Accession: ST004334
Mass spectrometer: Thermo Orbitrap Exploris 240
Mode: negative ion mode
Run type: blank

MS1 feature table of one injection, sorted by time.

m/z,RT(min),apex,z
238.976,10.94,2.4e3,-
159.010,10.97,2.1e4,-
205.160,10.97,1.4e4,-
157.872,10.97,6.3e3,-
137.028,10.97,5.1e3,-
297.244,10.97,4.0e3,-
178.944,10.97,3.8e3,-
172.963,10.97,3.2e3,-
118.993,10.97,2.9e3,-
188.945,10.97,2.4e3,-
173.082,11.00,1.8e4,-
198.966,11.00,9.7e3,-
320.896,11.00,8.8e3,-
215.015,11.00,8.0e3,-
417.321,11.00,6.1e3,-
138.999,11.00,5.2e3,-
134.973,11.04,2.1e4,-
218.976,11.04,1.2e4,-
143.010,11.04,5.3e3,-
242.176,11.04,3.7e3,-
344.931,11.04,3.2e3,-
280.904,11.04,3.2e3,-
176.984,11.07,5.2e4,-
172.961,11.07,6.5e3,-
324.941,11.07,6.4e3,-
145.014,11.07,4.0e3,-
200.945,11.07,3.5e3,-
273.883,11.07,3.1e3,-
302.928,11.07,2.9e3,-
189.077,11.10,4.7e4,-
165.021,11.10,8.5e3,-
360.887,11.10,7.2e3,-
224.981,11.10,5.5e3,-
207.830,11.10,4.6e3,-
354.923,11.10,2.5e3,-
227.202,11.13,7.9e4,-
205.832,11.13,1.2e4,-
273.098,11.13,1.0e4,-
219.175,11.13,4.6e3,-
398.872,11.13,4.4e3,-
222.991,11.13,3.6e3,-
116.080,11.13,3.1e3,-
238.901,11.13,3.0e3,-
190.944,11.13,3.0e3,-
215.916,11.13,2.4e3,-
288.109,11.16,7.9e3,-
243.046,11.16,6.9e3,-
217.048,11.16,3.9e3,-
215.129,11.16,3.5e3,-
297.918,11.16,2.8e3,-
277.145,11.16,2.7e3,-
203.054,11.20,1.2e4,-
309.018,11.20,4.3e3,-
263.075,11.20,4.3e3,-
380.861,11.20,3.3e3,-
331.000,11.20,2.8e3,-
306.860,11.20,2.7e3,-
320.048,11.20,2.6e3,-
227.693,11.23,8.5e3,-
285.057,11.23,6.4e3,-
144.111,11.23,4.4e3,-
168.067,11.23,3.2e3,-
234.922,11.23,3.0e3,-
352.926,11.23,2.7e3,-
243.160,11.23,2.7e3,-
285.046,11.23,2.7e3,-
114.936,11.26,4.2e4,-
146.966,11.26,1.9e4,-
322.886,11.26,6.4e3,-
172.954,11.26,3.8e3,-
300.905,11.29,1.2e4,-
116.960,11.29,3.9e3,-
165.056,11.29,3.1e3,-
196.867,11.29,2.9e3,-
158.989,11.29,2.8e3,-
258.969,11.32,5.9e3,-
298.925,11.32,5.0e3,-
312.902,11.32,3.5e3,-
344.864,11.32,3.4e3,-
253.145,11.32,3.0e3,-
289.891,11.32,2.8e3,-
406.868,11.36,6.9e3,-
244.985,11.36,3.4e3,-
172.963,11.36,2.8e3,-
217.012,11.36,2.7e3,-
250.982,11.39,2.9e3,-
434.855,11.39,2.9e3,-
241.108,11.39,2.3e3,-
482.870,11.42,2.4e3,-
246.904,11.42,2.3e3,-
145.014,11.45,6.7e3,-
99.008,11.45,3.3e3,-
375.201,11.45,2.7e3,-
114.936,11.49,4.7e4,-
217.066,11.49,2.8e3,-
418.901,11.49,2.8e3,-
302.891,11.49,2.7e3,-
172.961,11.52,7.4e3,-
196.905,11.52,5.0e3,-
159.887,11.52,3.5e3,-
412.873,11.52,3.1e3,-
306.909,11.52,2.8e3,-
178.934,11.52,2.8e3,-
206.075,11.55,4.0e3,-
183.139,11.58,2.6e3,-
138.988,11.61,3.7e3,-
255.088,11.61,3.4e3,-
474.941,11.61,2.9e3,-
257.103,11.61,2.7e3,-
180.038,11.61,2.7e3,-
277.931,11.61,2.5e3,-
180.041,11.64,3.3e3,-
114.020,11.64,2.4e3,-
241.973,11.68,3.5e3,-
116.044,11.68,2.8e3,-
277.145,11.68,2.4e3,-
450.980,11.68,2.3e3,-
338.877,11.71,2.3e3,-
225.186,11.77,3.9e3,-
172.963,11.77,3.7e3,-
341.922,11.77,3.3e3,-
258.987,11.77,2.9e3,-
320.048,11.77,2.9e3,-
88.004,11.77,2.8e3,-
283.024,11.77,2.8e3,-
217.012,11.77,2.8e3,-
352.926,11.77,2.6e3,-
366.875,11.77,2.5e3,-
165.021,11.80,8.1e3,-
156.955,11.80,3.1e3,-
115.004,11.80,2.9e3,-
178.973,11.83,3.1e3,-
277.931,11.83,2.6e3,-
203.056,11.83,2.6e3,-
144.111,11.86,3.2e3,-
133.051,11.86,2.5e3,-
194.911,11.90,3.1e3,-
234.959,11.90,3.1e3,-
334.939,11.90,3.0e3,-
197.958,11.90,2.4e3,-
131.035,11.93,1.4e4,-
234.158,11.93,3.1e3,-
450.922,11.96,2.6e3,-
278.998,11.99,1.1e4,-
258.978,11.99,6.3e3,-
440.860,11.99,2.8e3,-
276.937,11.99,2.7e3,-
172.963,12.02,3.7e3,-
366.875,12.02,3.0e3,-
214.940,12.02,2.9e3,-
141.014,12.06,1.2e4,-
173.009,12.06,8.3e3,-
341.922,12.06,2.8e3,-
205.867,12.06,2.5e3,-
474.884,12.06,2.5e3,-
188.934,12.06,2.2e3,-
268.131,12.13,4.2e3,-
201.021,12.16,2.1e4,-
232.764,12.16,3.0e3,-
124.040,12.16,2.6e3,-
339.926,12.20,4.5e3,-
158.970,12.20,2.9e3,-
130.051,12.20,2.9e3,-
394.850,12.20,2.6e3,-
148.907,12.23,7.8e3,-
205.974,12.23,4.9e3,-
156.005,12.23,3.6e3,-
315.145,12.23,2.6e3,-
155.071,12.27,3.3e3,-
180.041,12.27,3.1e3,-
178.944,12.27,2.7e3,-
172.106,12.27,2.5e3,-
133.051,12.27,2.5e3,-
227.690,12.30,1.3e4,-
412.873,12.30,3.1e3,-
203.853,12.30,3.0e3,-
285.896,12.30,2.8e3,-
194.888,12.30,2.5e3,-
335.902,12.30,2.5e3,-
138.965,12.30,2.4e3,-
189.041,12.34,3.4e3,-
382.906,12.34,3.4e3,-
250.982,12.34,3.1e3,-
422.843,12.34,2.9e3,-
222.991,12.34,2.3e3,-
116.934,12.41,1.8e4,-
418.901,12.41,3.7e3,-
450.922,12.41,2.9e3,-
223.002,12.45,1.0e4,-
302.940,12.45,3.3e3,-
372.877,12.45,2.9e3,-
142.051,12.45,2.7e3,-
295.907,12.45,2.7e3,-
183.066,12.45,2.5e3,-
116.959,12.45,2.4e3,-
207.945,12.48,3.3e3,-
86.025,12.48,2.5e3,-
310.935,12.51,3.9e4,-
194.900,12.51,5.1e3,-
360.999,12.51,3.2e3,-
253.145,12.51,3.1e3,-
215.916,12.55,3.5e3,-
344.864,12.55,3.1e3,-
165.056,12.55,3.0e3,-
94.982,12.58,1.2e4,-
94.983,12.58,3.0e3,-
156.955,12.58,2.9e3,-
364.900,12.58,2.9e3,-
302.929,12.58,2.4e3,-
392.937,12.62,1.1e4,-
271.946,12.62,4.3e3,-
485.069,12.62,3.8e3,-
183.005,12.62,3.6e3,-
116.044,12.62,3.5e3,-
246.898,12.62,3.2e3,-
196.867,12.65,3.4e3,-
138.988,12.65,3.3e3,-
105.936,12.65,3.1e3,-
294.179,12.69,3.6e3,-
244.875,12.69,3.2e3,-
327.888,12.69,3.2e3,-
306.909,12.69,2.9e3,-
356.903,12.72,5.3e3,-
328.892,12.72,4.4e3,-
158.939,12.72,3.6e3,-
180.038,12.72,3.3e3,-
361.875,12.72,3.2e3,-
512.833,12.72,3.0e3,-
242.176,12.72,2.9e3,-
428.849,12.76,4.4e3,-
440.883,12.76,4.2e3,-
440.860,12.76,3.6e3,-
244.985,12.76,3.1e3,-
144.111,12.76,3.0e3,-
240.100,12.76,2.9e3,-
194.082,12.76,2.8e3,-
200.945,12.76,2.8e3,-
243.160,12.76,2.4e3,-
227.691,12.79,1.4e4,-
312.902,12.79,3.8e3,-
434.855,12.79,3.5e3,-
227.165,12.79,3.1e3,-
182.013,12.82,5.5e3,-
354.923,12.82,3.7e3,-
338.906,12.82,3.0e3,-
285.896,12.82,2.9e3,-
142.996,12.86,4.9e4,-
338.877,12.86,3.6e3,-
301.166,12.86,3.5e3,-
328.985,12.89,2.6e4,-
141.021,12.89,1.7e4,-
368.976,12.89,1.5e4,-
302.948,12.89,8.4e3,-
89.026,12.89,5.2e3,-
192.955,12.89,5.2e3,-
422.926,12.89,5.1e3,-
344.957,12.89,5.0e3,-
215.129,12.89,3.5e3,-
450.922,12.89,3.0e3,-
262.955,12.92,1.2e4,-
474.941,12.92,4.4e3,-
318.975,12.92,3.7e3,-
384.950,12.92,3.7e3,-
231.124,12.92,3.6e3,-
217.066,12.92,3.0e3,-
240.965,12.96,1.8e4,-
308.144,12.96,4.2e3,-
167.852,12.96,3.8e3,-
88.004,12.96,3.5e3,-
315.930,12.96,2.9e3,-
482.871,12.96,2.6e3,-
286.974,12.99,5.2e4,-
189.077,12.99,2.3e4,-
165.019,12.99,1.7e4,-
218.006,12.99,1.2e4,-
241.018,12.99,1.0e4,-
434.948,12.99,9.4e3,-
450.980,12.99,6.1e3,-
458.909,12.99,6.1e3,-
247.985,12.99,4.3e3,-
307.086,12.99,4.2e3,-
428.931,12.99,3.0e3,-
233.103,13.02,2.6e4,-
352.944,13.02,2.5e4,-
263.013,13.02,1.5e4,-
203.093,13.02,8.5e3,-
394.850,13.02,6.0e3,-
405.023,13.02,4.7e3,-
215.056,13.02,4.6e3,-
516.952,13.02,2.9e3,-
323.081,13.02,2.8e3,-
249.098,13.06,2.5e4,-
187.061,13.06,1.5e4,-
345.014,13.06,1.2e4,-
410.987,13.06,1.1e4,-
322.968,13.06,1.0e4,-
388.992,13.06,3.7e3,-
375.201,13.06,3.6e3,-
235.082,13.06,3.0e3,-
229.072,13.06,2.7e3,-
175.061,13.09,4.3e4,-
223.020,13.09,4.2e4,-
161.046,13.09,3.3e4,-
157.051,13.09,2.3e4,-
306.990,13.09,6.5e3,-
261.098,13.09,6.2e3,-
387.025,13.09,6.1e3,-
362.959,13.09,6.1e3,-
279.109,13.09,5.2e3,-
427.018,13.09,3.9e3,-
492.990,13.09,3.7e3,-
197.082,13.09,3.4e3,-
186.158,13.09,3.0e3,-
146.046,13.12,7.6e3,-
323.135,13.12,4.2e3,-
127.077,13.12,3.4e3,-
444.962,13.12,3.1e3,-
312.945,13.12,2.6e3,-
116.934,13.16,3.4e4,-
194.900,13.16,8.6e3,-
247.082,13.16,3.8e3,-
199.007,13.16,3.8e3,-
346.981,13.16,3.4e3,-
382.906,13.16,3.2e3,-
91.030,13.16,3.2e3,-
303.145,13.16,3.0e3,-
260.122,13.16,2.8e3,-
234.872,13.19,9.3e4,-
242.873,13.19,6.1e4,-
239.872,13.19,6.1e4,-
236.871,13.19,6.0e4,-
162.894,13.19,5.5e4,-
160.893,13.19,3.5e4,-
159.894,13.19,3.2e4,-
156.895,13.19,2.1e4,-
164.895,13.19,2.0e4,-
158.893,13.19,1.6e4,-
316.848,13.19,9.9e3,-
312.850,13.19,9.2e3,-
204.904,13.19,6.4e3,-
241.871,13.19,5.9e3,-
314.848,13.19,5.3e3,-
386.920,13.19,4.4e3,-
304.061,13.19,3.9e3,-
421.001,13.19,3.8e3,-
440.949,13.19,3.0e3,-
161.894,13.22,1.6e4,-
318.849,13.22,1.2e4,-
315.849,13.22,8.8e3,-
320.851,13.22,5.9e3,-
203.029,13.22,5.7e3,-
317.849,13.22,5.1e3,-
172.962,13.22,4.7e3,-
196.867,13.22,3.9e3,-
349.185,13.22,3.0e3,-
155.071,13.22,2.8e3,-
323.022,13.25,8.2e3,-
256.927,13.25,4.8e3,-
214.985,13.25,3.6e3,-
133.051,13.28,4.1e3,-
271.119,13.28,3.8e3,-
233.067,13.28,3.5e3,-
229.144,13.28,2.7e3,-
243.088,13.28,2.6e3,-
178.903,13.32,5.2e4,-
192.955,13.32,1.4e4,-
194.900,13.32,1.4e4,-
203.056,13.32,6.8e3,-
313.947,13.32,5.2e3,-
220.996,13.32,4.3e3,-
280.998,13.32,4.2e3,-
250.100,13.32,4.0e3,-
193.911,13.32,2.9e3,-
200.945,13.35,8.0e4,-
282.948,13.35,2.3e4,-
240.938,13.35,1.3e4,-
224.906,13.35,9.9e3,-
118.942,13.35,9.6e3,-
306.910,13.35,9.2e3,-
236.912,13.35,9.0e3,-
322.941,13.35,8.0e3,-
216.919,13.35,5.9e3,-
258.894,13.35,5.5e3,-
330.871,13.35,4.0e3,-
254.949,13.35,3.7e3,-
312.945,13.35,3.4e3,-
208.935,13.38,4.2e4,-
132.868,13.38,1.8e4,-
178.963,13.38,1.3e4,-
250.982,13.38,9.1e3,-
187.010,13.38,4.6e3,-
130.051,13.38,3.0e3,-
116.934,13.41,3.7e4,-
314.946,13.41,3.0e4,-
256.961,13.41,1.3e4,-
198.991,13.41,9.0e3,-
172.953,13.41,6.5e3,-
161.082,13.41,5.8e3,-
194.888,13.41,5.6e3,-
209.009,13.41,3.9e3,-
